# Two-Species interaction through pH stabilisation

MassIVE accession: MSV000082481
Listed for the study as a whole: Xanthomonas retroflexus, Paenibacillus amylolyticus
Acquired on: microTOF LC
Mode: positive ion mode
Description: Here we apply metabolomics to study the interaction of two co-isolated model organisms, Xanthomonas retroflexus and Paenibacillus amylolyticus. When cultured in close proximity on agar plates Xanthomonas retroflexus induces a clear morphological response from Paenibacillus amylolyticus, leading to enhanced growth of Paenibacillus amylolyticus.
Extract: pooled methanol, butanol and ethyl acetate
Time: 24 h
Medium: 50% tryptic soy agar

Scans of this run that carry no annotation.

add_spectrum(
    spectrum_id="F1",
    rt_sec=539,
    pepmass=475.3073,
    masses=[175.025, 251.051, 252.057, 253.056, 269.060, 307.113, 308.116, 309.117, 363.173, 364.176],
    heights=[2, 98, 17, 2, 4, 100, 18, 3, 80, 16]
)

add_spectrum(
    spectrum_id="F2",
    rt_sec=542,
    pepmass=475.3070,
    masses=[251.052, 252.056, 307.113, 308.117, 309.112, 363.174, 364.175, 365.179],
    heights=[85, 12, 100, 14, 2, 62, 13, 4]
)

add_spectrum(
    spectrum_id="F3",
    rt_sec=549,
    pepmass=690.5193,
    masses=[95.090, 121.107, 219.216, 237.227, 268.270, 280.266, 299.261, 547.469, 548.471, 549.487, 550.490, 551.498],
    heights=[5, 5, 4, 7, 5, 7, 7, 20, 10, 100, 33, 10]
)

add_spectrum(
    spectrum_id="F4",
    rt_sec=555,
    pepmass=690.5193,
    masses=[95.090, 109.105, 123.122, 135.121, 219.214, 237.226, 268.267, 280.268, 294.283, 299.262, 311.263, 523.472, 547.470, 548.482, 549.487, 550.491, 551.495],
    heights=[6, 6, 6, 7, 5, 10, 5, 9, 4, 6, 6, 4, 27, 10, 100, 34, 7]
)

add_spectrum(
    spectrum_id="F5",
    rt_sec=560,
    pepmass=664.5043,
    masses=[95.090, 109.106, 123.124, 207.216, 225.225, 268.268, 269.271, 299.262, 521.455, 523.472, 524.476, 525.478],
    heights=[3, 3, 2, 4, 4, 14, 3, 12, 3, 100, 40, 7]
)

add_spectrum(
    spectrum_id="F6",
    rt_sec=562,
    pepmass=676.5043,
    masses=[95.089, 121.106, 219.214, 225.228, 237.225, 238.227, 239.242, 268.269, 280.268, 299.261, 300.262, 311.261, 535.470, 536.474, 537.483, 538.491],
    heights=[4, 4, 3, 4, 8, 3, 3, 7, 5, 5, 3, 4, 100, 35, 29, 6]
)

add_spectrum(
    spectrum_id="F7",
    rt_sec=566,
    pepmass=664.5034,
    masses=[95.090, 109.106, 111.122, 123.123, 207.214, 225.225, 268.269, 269.270, 299.262, 300.266, 521.457, 523.473, 524.475, 525.479],
    heights=[3, 3, 2, 3, 4, 3, 13, 3, 8, 2, 3, 100, 36, 7]
)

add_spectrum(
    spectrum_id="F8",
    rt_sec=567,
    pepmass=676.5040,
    masses=[95.090, 109.105, 121.108, 123.125, 219.216, 225.228, 237.225, 239.241, 268.269, 280.268, 299.260, 311.261, 313.277, 535.471, 536.478, 537.485, 538.489],
    heights=[2, 2, 3, 3, 3, 3, 10, 2, 11, 5, 8, 6, 2, 100, 33, 33, 7]
)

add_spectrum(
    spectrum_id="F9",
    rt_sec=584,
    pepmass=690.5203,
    masses=[95.091, 109.107, 121.106, 135.124, 149.140, 219.216, 237.227, 239.243, 251.240, 268.268, 280.269, 282.285, 285.014, 294.282, 299.260, 311.262, 313.276, 325.277, 359.031, 419.004, 523.476, 547.472, 548.472, 549.487, 550.491, 551.488],
    heights=[3, 3, 3, 3, 6, 4, 8, 4, 4, 4, 11, 3, 3, 3, 6, 5, 4, 5, 3, 3, 3, 22, 7, 100, 53, 12]
)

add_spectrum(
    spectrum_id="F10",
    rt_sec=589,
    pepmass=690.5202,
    masses=[95.089, 121.106, 123.122, 219.216, 225.225, 233.230, 237.228, 239.242, 251.241, 268.271, 280.269, 294.284, 295.287, 299.263, 311.261, 325.275, 523.474, 524.474, 547.471, 548.475, 549.487, 550.492, 551.498],
    heights=[5, 3, 3, 2, 2, 3, 7, 5, 5, 3, 6, 5, 3, 5, 5, 3, 4, 2, 20, 8, 100, 36, 8]
)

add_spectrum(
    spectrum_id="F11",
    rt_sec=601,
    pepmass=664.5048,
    masses=[95.090, 109.106, 123.123, 137.138, 207.215, 225.226, 268.268, 269.269, 299.261, 300.267, 523.472, 524.474, 525.479],
    heights=[3, 3, 3, 3, 3, 3, 13, 3, 12, 3, 100, 41, 8]
)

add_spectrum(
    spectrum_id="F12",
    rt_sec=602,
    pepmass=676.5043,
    masses=[95.090, 109.107, 123.122, 135.122, 207.221, 219.215, 225.228, 237.225, 239.240, 268.267, 269.269, 280.265, 282.279, 299.259, 311.262, 313.277, 535.469, 536.475, 537.484, 538.486],
    heights=[4, 3, 3, 4, 3, 4, 4, 15, 3, 13, 2, 5, 2, 6, 4, 3, 100, 35, 40, 9]
)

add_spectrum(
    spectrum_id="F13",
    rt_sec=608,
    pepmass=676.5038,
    masses=[95.091, 101.076, 149.135, 219.215, 225.227, 237.225, 268.269, 269.271, 280.269, 299.259, 311.262, 535.469, 536.476, 537.485, 538.493],
    heights=[5, 5, 4, 5, 4, 11, 12, 4, 6, 10, 6, 100, 44, 32, 9]
)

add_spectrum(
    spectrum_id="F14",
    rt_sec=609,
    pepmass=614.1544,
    masses=[149.050, 167.061, 207.037, 223.068, 224.068, 225.048, 226.049, 227.041, 267.003, 268.005, 281.054, 285.013, 286.014, 287.011, 299.065, 300.065, 301.064, 303.023, 341.025, 355.071, 356.072, 357.068, 358.072, 359.029, 360.032, 361.026, 371.101, 373.087],
    heights=[8, 8, 5, 42, 12, 36, 10, 7, 22, 6, 11, 68, 23, 14, 30, 11, 12, 7, 8, 100, 34, 39, 7, 32, 11, 10, 8, 6]
)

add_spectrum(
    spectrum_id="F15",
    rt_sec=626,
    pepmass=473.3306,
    masses=[249.072, 250.076, 305.133, 306.136, 361.194, 362.197, 363.199, 417.254, 418.256],
    heights=[21, 4, 46, 8, 100, 18, 2, 7, 3]
)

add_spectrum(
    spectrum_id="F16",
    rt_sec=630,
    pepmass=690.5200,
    masses=[95.089, 121.107, 149.135, 219.215, 237.225, 239.242, 251.248, 268.271, 280.266, 294.280, 299.261, 311.262, 313.276, 325.282, 524.473, 547.473, 548.466, 549.489, 550.489, 551.494],
    heights=[3, 2, 2, 2, 7, 5, 4, 3, 5, 5, 3, 3, 2, 2, 3, 9, 4, 100, 40, 10]
)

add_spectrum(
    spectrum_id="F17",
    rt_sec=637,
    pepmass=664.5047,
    masses=[95.090, 109.107, 207.217, 225.225, 268.268, 269.270, 299.259, 300.264, 521.453, 523.471, 524.474, 525.476],
    heights=[4, 3, 2, 4, 12, 3, 11, 3, 3, 100, 39, 7]
)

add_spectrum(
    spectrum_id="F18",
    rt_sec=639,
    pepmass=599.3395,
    masses=[599.323],
    heights=[100]
)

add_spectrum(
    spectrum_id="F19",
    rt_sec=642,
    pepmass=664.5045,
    masses=[95.089, 109.108, 123.122, 151.152, 207.214, 225.225, 268.267, 299.261, 359.029, 521.458, 523.472, 524.476, 525.480],
    heights=[4, 3, 3, 2, 3, 3, 12, 10, 4, 3, 100, 38, 5]
)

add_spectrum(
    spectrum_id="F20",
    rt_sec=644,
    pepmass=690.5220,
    masses=[167.062, 188.148, 219.214, 223.070, 224.070, 225.056, 234.154, 237.226, 280.265, 282.281, 285.016, 287.012, 299.067, 300.066, 301.063, 343.017, 355.072, 356.071, 357.070, 358.072, 359.034, 360.033, 361.029, 362.029, 547.470, 549.488, 550.490, 551.498],
    heights=[5, 5, 4, 8, 4, 5, 14, 6, 5, 4, 9, 5, 5, 5, 6, 5, 10, 12, 17, 5, 14, 15, 12, 4, 10, 100, 37, 10]
)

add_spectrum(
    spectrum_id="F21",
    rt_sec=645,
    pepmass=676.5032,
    masses=[95.089, 109.105, 121.107, 135.124, 137.138, 218.124, 219.213, 237.225, 268.268, 280.265, 299.261, 311.259, 535.472, 536.475, 537.485, 538.491],
    heights=[7, 6, 3, 4, 4, 4, 5, 10, 10, 6, 5, 6, 100, 37, 50, 11]
)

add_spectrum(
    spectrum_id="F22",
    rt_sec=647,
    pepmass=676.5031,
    masses=[109.105, 218.125, 219.213, 225.226, 237.226, 239.244, 268.267, 280.266, 299.259, 311.261, 313.279, 535.470, 536.475, 537.488, 538.493],
    heights=[8, 5, 6, 4, 14, 7, 11, 5, 7, 5, 5, 100, 34, 51, 10]
)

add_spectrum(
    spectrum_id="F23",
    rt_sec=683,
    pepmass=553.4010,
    masses=[263.201, 312.179, 313.184, 314.187, 315.185],
    heights=[6, 3, 100, 16, 5]
)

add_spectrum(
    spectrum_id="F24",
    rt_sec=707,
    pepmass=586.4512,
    masses=[306.129, 362.190, 363.192, 418.251, 419.256, 474.314, 475.316, 476.318, 530.377, 531.376],
    heights=[7, 14, 3, 32, 9, 100, 33, 4, 27, 9]
)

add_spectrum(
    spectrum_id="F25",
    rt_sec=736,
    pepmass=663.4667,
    masses=[327.082, 383.141, 384.151, 439.205, 440.204, 495.266, 496.270, 497.269, 551.327, 552.331, 553.331, 607.390],
    heights=[5, 22, 5, 34, 14, 100, 30, 7, 50, 9, 6, 16]
)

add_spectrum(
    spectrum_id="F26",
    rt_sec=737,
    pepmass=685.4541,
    masses=[496.268],
    heights=[100]
)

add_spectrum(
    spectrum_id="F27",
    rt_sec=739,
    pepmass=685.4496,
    masses=[497.275, 552.334, 553.336, 609.399],
    heights=[73, 100, 52, 49]
)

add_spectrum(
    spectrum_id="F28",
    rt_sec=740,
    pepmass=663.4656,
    masses=[383.143, 439.203, 440.208, 495.268, 496.269, 497.273, 551.330, 552.338, 553.348, 607.393, 608.399],
    heights=[16, 45, 9, 100, 27, 6, 51, 24, 7, 18, 5]
)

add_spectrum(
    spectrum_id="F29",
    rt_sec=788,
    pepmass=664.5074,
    masses=[95.088, 109.107, 137.137, 207.215, 225.226, 268.267, 269.272, 299.260, 300.262, 521.464, 523.472, 524.474, 525.478],
    heights=[2, 3, 2, 2, 3, 12, 3, 11, 3, 2, 100, 37, 7]
)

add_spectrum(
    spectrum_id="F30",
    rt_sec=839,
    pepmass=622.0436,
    masses=[125.997, 212.925, 245.950, 247.945, 267.951, 269.945, 274.938, 287.956, 289.952, 290.941, 291.947, 311.960, 331.964, 351.973, 353.967, 373.974, 391.984, 393.981, 413.982, 415.981, 456.000, 476.005, 478.002, 479.000, 540.018, 541.020, 558.029, 622.044],
    heights=[1, 1, 1, 1, 1, 1, 1, 1, 2, 1, 1, 2, 3, 2, 1, 1, 1, 4, 2, 3, 2, 3, 5, 1, 14, 2, 5, 100]
)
